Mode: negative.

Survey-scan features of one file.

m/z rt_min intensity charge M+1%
593.060 31.40 8.6e3 - -
593.293 31.40 7.3e3 - -
974.294 31.40 7.3e3 - -
943.084 31.40 6.0e3 - -
593.018 31.40 5.7e3 - -
600.094 31.40 5.2e3 - -
683.124 31.40 4.8e3 - -
835.107 31.43 2.0e4 1 38
651.112 31.43 1.4e4 - -
593.251 31.43 6.6e3 - -
433.115 31.46 2.2e4 - -
882.116 31.46 1.2e4 - -
776.138 31.46 1.1e4 - -
884.112 31.46 9.2e3 - -
692.070 31.46 9.0e3 - -
838.107 31.46 8.7e3 - -
711.247 31.52 1.4e4 1 29
1124.559 31.52 4.6e3 - -
509.298 31.52 3.9e3 - -
917.241 31.56 7.2e3 1 67
752.829 31.56 3.3e3 - -
921.271 31.63 3.1e3 - -
813.373 31.63 2.5e3 - -
1150.535 31.66 2.8e4 1 57
773.197 31.66 5.3e3 1 39
1218.522 31.66 2.6e3 1 70
1354.599 31.66 2.3e3 - -
892.257 31.70 2.8e3 - -
1049.293 31.70 2.8e3 - -
507.282 31.70 2.7e3 - -
1352.583 31.70 2.4e3 - -
1041.646 31.70 2.3e3 1 63
671.084 31.70 2.1e3 - -
549.199 31.73 6.7e3 1 36
380.129 31.73 4.5e3 - -
497.119 31.73 4.2e3 - -
348.921 31.73 3.8e3 - -
283.062 31.76 2.1e4 1 17
691.152 31.76 9.3e3 1 34
417.177 31.76 8.1e3 1 20
373.187 31.76 5.3e3 - -
449.110 31.76 5.2e3 - -
843.135 31.76 4.4e3 1 26
911.287 31.76 3.1e3 - -
353.088 31.76 3.1e3 - -
649.102 31.76 2.6e3 - -
311.583 31.76 2.3e3 - -
659.141 31.76 2.2e3 - -
464.909 31.76 2.2e3 - -
537.103 31.80 7.3e3 1 24
583.109 31.80 6.5e3 1 35
651.326 31.80 4.1e3 1 26
257.561 31.80 3.7e3 - -
735.092 31.80 2.9e3 - -
1124.519 31.83 8.6e3 1 65
811.234 31.83 5.4e3 1 51
589.163 31.83 4.4e3 1 26
599.200 31.83 2.1e3 - -
718.304 31.83 2.1e3 - -
1314.604 31.87 8.9e3 1 66
415.116 31.87 8.2e3 1 22
404.082 31.87 5.5e3 - -
483.186 31.87 5.0e3 - -
440.930 31.87 3.4e3 - -
395.112 31.87 2.1e3 - -
286.950 31.91 1.3e4 - -
416.091 31.91 1.2e4 - -
679.800 31.91 6.4e3 2 62
705.168 31.91 5.6e3 1 30
462.912 31.91 3.8e3 - -
460.914 31.91 2.9e3 - -
356.935 31.91 2.3e3 - -
484.079 31.91 2.3e3 - -
350.918 31.91 2.2e3 - -
503.121 31.95 1.9e4 1 24
459.131 31.95 6.1e3 1 31
726.290 31.95 5.7e3 2 71
897.272 31.95 4.7e3 1 44
1298.612 31.95 3.8e3 - -
907.293 31.95 3.7e3 1 43
525.103 31.95 2.2e3 - -
901.268 31.99 7.6e3 - -
855.262 31.99 6.9e3 1 43
741.262 31.99 6.2e3 1 32
1316.612 31.99 2.4e3 1 50
881.277 32.07 6.3e3 1 41
798.339 32.10 1.4e4 2 69
949.470 32.10 9.9e3 1 50
1126.574 32.10 6.8e3 1 49
775.337 32.10 3.6e3 2 61
354.937 32.10 3.6e3 - -
752.334 32.10 3.1e3 - -
417.094 32.10 2.2e3 - -
1320.662 32.10 2.1e3 - -
1326.575 32.14 4.6e3 1 124
662.780 32.14 4.6e3 2 81
709.163 32.14 3.5e3 1 27
1218.527 32.14 3.5e3 1 50
663.157 32.14 2.9e3 1 27
641.175 32.14 2.9e3 - -
679.266 32.14 2.2e3 - -
683.222 32.14 2.2e3 - -
1213.595 32.17 2.1e4 1 55
969.234 32.17 1.6e4 1 43
1259.602 32.17 1.5e4 1 67
652.298 32.17 1.2e4 2 69
983.230 32.17 1.2e4 1 45
315.754 32.17 8.2e3 3 42
1328.627 32.17 7.9e3 1 65
549.091 32.17 6.1e3 - -
686.809 32.17 3.6e3 2 68
979.242 32.17 3.2e3 - -
815.142 32.17 2.4e3 - -
505.101 32.17 2.2e3 - -
631.147 32.17 2.2e3 - -
1061.246 32.21 2.7e4 1 45
473.627 32.21 1.7e4 2 42
1162.534 32.21 1.2e4 1 56
1167.224 32.21 1.1e4 1 68
713.197 32.21 6.3e3 1 39
1268.510 32.21 4.5e3 1 67
1048.539 32.21 3.8e3 1 51
1037.221 32.21 2.9e3 - -
1031.207 32.21 2.8e3 - -
547.277 32.21 2.5e3 2 57
799.847 32.21 2.4e3 - -
503.178 32.24 1.5e4 1 28
590.055 32.24 3.8e3 - -
1084.518 32.24 3.2e3 1 60
571.167 32.24 2.6e3 - -
242.944 32.24 2.2e3 - -
1168.543 32.27 1.4e4 - -
845.219 32.27 6.2e3 - -
691.265 32.27 4.9e3 1 53
1002.266 32.27 3.0e3 - -
431.099 32.27 2.9e3 - -
174.956 32.27 2.2e3 - -
1099.688 32.30 2.7e3 1 87
1296.595 32.30 2.5e3 1 60
901.266 32.34 1.3e4 1 38
855.260 32.34 1.3e4 1 41
433.078 32.34 4.2e3 1 21
709.275 32.37 1.9e4 1 34
1110.539 32.37 1.3e4 1 45
510.101 32.37 2.5e3 - -
1001.263 32.40 6.4e3 - -
500.126 32.40 4.1e3 2 47
773.196 32.40 2.8e3 - -
715.262 32.40 2.3e3 - -
310.109 32.44 2.4e4 1 18
548.090 32.44 1.3e4 - -
442.113 32.44 1.2e4 1 19
550.087 32.44 9.0e3 1 27
677.231 32.44 8.1e3 1 35
703.253 32.44 6.3e3 1 40
761.268 32.44 4.3e3 1 56
164.060 32.44 3.9e3 - -
396.107 32.44 3.7e3 - -
364.096 32.44 3.0e3 - -
616.078 32.44 2.6e3 1 46
913.251 32.44 2.3e3 - -
657.248 32.48 2.2e3 - -
905.240 32.51 1.3e4 1 43
479.251 32.51 3.6e3 - -
1188.513 32.54 2.4e4 1 51
1156.501 32.54 7.8e3 1 64
1340.496 32.54 6.7e3 1 69
947.453 32.54 3.8e3 1 58
939.282 32.54 2.8e3 - -
685.237 32.58 4.8e3 1 30
1298.609 32.58 4.6e3 - -
560.264 32.58 3.1e3 - -
1202.451 32.58 2.7e3 - -
1214.685 32.58 2.2e3 - -
527.118 32.64 6.4e3 1 25
264.968 32.64 5.1e3 - -
252.569 32.64 3.0e3 - -
725.107 32.64 2.9e3 - -
747.089 32.64 2.7e3 - -
1074.518 32.68 9.4e3 1 64
573.124 32.68 8.4e3 1 32
727.385 32.68 6.4e3 - -
967.303 32.68 2.5e3 - -
590.758 32.68 2.5e3 2 88
854.248 32.68 2.3e3 - -
727.102 32.68 2.1e3 - -
434.118 32.71 2.6e3 - -
757.201 32.71 2.5e3 - -
416.099 32.74 2.4e4 1 23
430.115 32.74 1.9e4 1 22
438.081 32.74 3.7e3 - -
509.298 32.74 3.4e3 - -
498.102 32.74 2.9e3 - -
452.097 32.74 2.5e3 - -
655.082 32.74 2.3e3 - -
353.088 32.74 2.3e3 - -
484.086 32.77 4.9e3 - -
1110.536 32.77 2.6e3 - -
548.279 32.80 1.2e4 2 48
1086.528 32.80 1.1e4 1 46
729.826 32.80 4.0e3 - -
193.059 32.80 3.6e3 - -
1132.480 32.80 3.1e3 - -
795.311 32.80 2.6e3 - -
1270.525 32.82 1.9e4 1 69
1182.562 32.82 1.7e4 1 57
799.144 32.82 1.2e4 1 40
1050.552 32.82 9.7e3 1 42
289.587 32.82 8.1e3 - -
615.150 32.82 8.0e3 - -
1094.542 32.82 7.9e3 1 68
1017.457 32.82 7.7e3 1 39
1232.537 32.82 6.6e3 1 57
1226.523 32.82 5.8e3 1 48
747.139 32.82 3.8e3 - -
944.322 32.82 2.8e3 - -
474.738 32.82 2.3e3 - -
693.167 32.85 2.0e4 1 28
647.161 32.85 8.6e3 1 39
928.286 32.85 4.2e3 - -
507.282 32.85 3.6e3 - -
741.122 32.85 2.8e3 - -
617.146 32.85 2.7e3 - -
1169.435 32.85 2.1e3 - -
655.231 32.87 2.9e3 - -
1001.259 32.87 2.9e3 - -
693.235 32.90 1.2e4 1 54
1396.506 32.90 1.1e4 1 53
1169.539 32.90 1.1e4 1 60
1196.522 32.90 8.5e3 1 49
1153.673 32.90 6.1e3 - -
865.301 32.90 4.1e3 - -
645.083 32.90 2.5e3 - -
1282.508 32.92 2.7e4 1 65
1186.470 32.92 2.6e4 1 55
1210.507 32.92 2.0e4 1 49
785.128 32.92 1.8e4 1 36
633.145 32.92 1.4e4 - -
1236.509 32.92 1.3e4 1 63
610.272 32.92 1.1e4 2 65
601.135 32.92 9.8e3 1 33
282.579 32.92 8.3e3 - -
739.242 32.92 6.4e3 - -
1252.476 32.92 5.7e3 - -
288.141 32.92 5.4e3 - -
914.267 32.92 4.7e3 1 66
188.387 32.92 4.0e3 - -
661.405 32.92 3.8e3 - -
305.583 32.92 3.2e3 - -
853.117 32.92 2.5e3 - -
1152.791 32.92 2.2e3 - -
1261.613 32.95 1.5e4 1 70
1196.586 32.95 1.5e4 1 65
1394.505 32.95 9.7e3 1 59
1204.516 32.95 9.0e3 - -
1174.528 32.95 7.1e3 1 52
1350.493 32.95 5.4e3 - -
647.081 32.95 3.5e3 - -
728.386 32.95 2.8e3 - -
1215.606 32.97 8.1e3 1 69
653.305 32.97 6.5e3 - -
933.237 32.97 4.9e3 - -
406.853 32.97 4.4e3 - -
1187.043 32.97 3.7e3 - -
668.254 32.97 3.4e3 - -
592.052 32.97 2.8e3 - -
1366.599 33.00 7.7e3 - -
1226.583 33.00 3.4e3 - -
774.841 33.03 1.0e4 2 54
1213.680 33.03 5.3e3 1 55
833.362 33.03 3.6e3 - -
162.954 33.05 5.6e3 - -
495.115 33.05 5.4e3 - -
449.110 33.09 2.4e4 1 23
463.256 33.09 4.5e3 - -
287.056 33.09 3.6e3 - -
460.914 33.09 2.9e3 - -
669.081 33.09 2.9e3 - -
659.296 33.09 2.4e3 - -
417.095 33.09 2.3e3 - -
660.295 33.12 6.1e3 2 57
1275.593 33.12 4.0e3 - -
462.911 33.12 3.9e3 - -
354.937 33.12 3.7e3 - -
484.078 33.12 2.6e3 - -
438.932 33.12 2.3e3 - -
1033.286 33.16 1.5e4 1 54
590.147 33.16 8.0e3 - -
482.651 33.16 6.7e3 2 45
1182.562 33.16 6.3e3 - -
987.281 33.16 6.1e3 1 48
321.770 33.16 3.5e3 3 47
1094.545 33.16 3.0e3 - -
491.121 33.20 1.3e4 1 22
603.098 33.20 5.0e3 - -
1001.256 33.20 2.6e3 - -
304.113 33.20 2.3e3 - -
1211.578 33.23 2.3e4 1 61
693.280 33.23 1.0e4 1 41
413.183 33.23 4.6e3 - -
839.339 33.23 4.1e3 1 41
356.935 33.23 2.5e3 - -
350.917 33.23 2.4e3 - -
795.311 33.23 2.2e3 - -
394.108 33.27 1.1e4 1 18
855.335 33.27 6.2e3 1 41
1340.621 33.27 5.2e3 1 75
1343.619 33.30 9.9e3 1 69
1135.661 33.30 2.7e3 - -
242.944 33.30 2.2e3 - -
1389.624 33.33 2.8e4 1 67
717.310 33.33 2.1e4 2 69
939.221 33.33 9.4e3 1 49
953.214 33.33 7.6e3 1 44
1137.210 33.33 6.4e3 1 42
162.954 33.33 6.0e3 - -
631.262 33.33 3.9e3 - -
755.206 33.33 2.4e3 - -
805.293 33.33 2.2e3 - -
1031.233 33.37 1.9e4 1 52
458.621 33.37 1.2e4 2 46
305.750 33.37 5.9e3 3 46
933.266 33.37 4.3e3 - -
709.200 33.37 4.0e3 - -
939.281 33.40 3.5e3 1 53
477.198 33.40 2.1e3 - -
905.239 33.42 4.3e3 - -
566.098 33.42 2.8e3 - -
1094.544 33.45 3.5e3 - -
746.195 33.48 4.2e3 - -
667.064 33.48 3.8e3 - -
1218.490 33.48 3.6e3 - -
789.060 33.48 3.2e3 - -
732.315 33.48 3.1e3 2 122
1049.295 33.48 2.9e3 - -
221.963 33.48 2.1e3 - -
433.129 33.48 2.1e3 - -
1340.494 33.51 2.5e4 1 69
1121.021 33.51 2.1e4 2 130
388.849 33.51 1.2e4 3 55
1188.510 33.51 1.0e4 1 65
1202.449 33.51 9.7e3 1 39
1256.499 33.51 7.9e3 1 74
1200.449 33.51 7.0e3 1 70
963.279 33.51 5.0e3 - -
1210.555 33.51 4.7e3 - -
1154.508 33.51 4.1e3 2 162
779.279 33.51 3.9e3 - -
1183.518 33.51 3.4e3 - -
1296.589 33.51 3.2e3 - -
561.087 33.51 3.0e3 - -
818.324 33.51 2.9e3 - -
737.326 33.51 2.2e3 - -
1156.497 33.54 2.2e4 1 61
160.957 33.54 1.0e4 - -
881.217 33.54 8.3e3 - -
1296.487 33.54 4.6e3 - -
658.081 33.54 4.4e3 - -
883.232 33.54 4.0e3 - -
851.216 33.54 3.7e3 - -
219.966 33.54 3.5e3 - -
1003.874 33.56 7.7e3 2 93
993.881 33.56 4.1e3 2 121
783.044 33.56 2.1e3 - -
865.222 33.59 2.3e4 1 51
721.072 33.59 1.8e4 1 35
783.229 33.59 1.5e4 1 24
499.086 33.59 8.7e3 - -
135.531 33.59 5.0e3 - -
477.141 33.59 4.7e3 - -
461.103 33.59 4.3e3 - -
515.082 33.59 3.1e3 - -
563.085 33.59 2.8e3 - -
469.091 33.61 2.6e4 1 22
615.096 33.61 1.8e4 - -
523.147 33.61 8.3e3 - -
563.072 33.61 7.8e3 - -
850.213 33.61 5.1e3 - -
159.708 33.61 5.0e3 - -
651.069 33.61 4.7e3 - -
273.554 33.61 4.2e3 - -
215.550 33.61 4.2e3 - -
814.253 33.61 3.2e3 - -
496.110 33.61 3.0e3 - -
591.135 33.61 2.4e3 - -
501.102 33.64 2.4e4 1 28
216.558 33.64 1.9e4 2 20
239.561 33.64 1.1e4 - -
609.079 33.64 1.1e4 1 32
909.209 33.64 9.7e3 1 40
513.041 33.64 9.4e3 - -
144.372 33.64 8.7e3 - -
515.039 33.64 8.6e3 1 28
295.747 33.64 6.9e3 - -
903.215 33.64 5.7e3 - -
740.313 33.64 5.1e3 2 91
1087.209 33.64 4.7e3 - -
1236.346 33.64 3.9e3 - -
1089.209 33.64 3.8e3 - -
947.250 33.64 3.6e3 - -
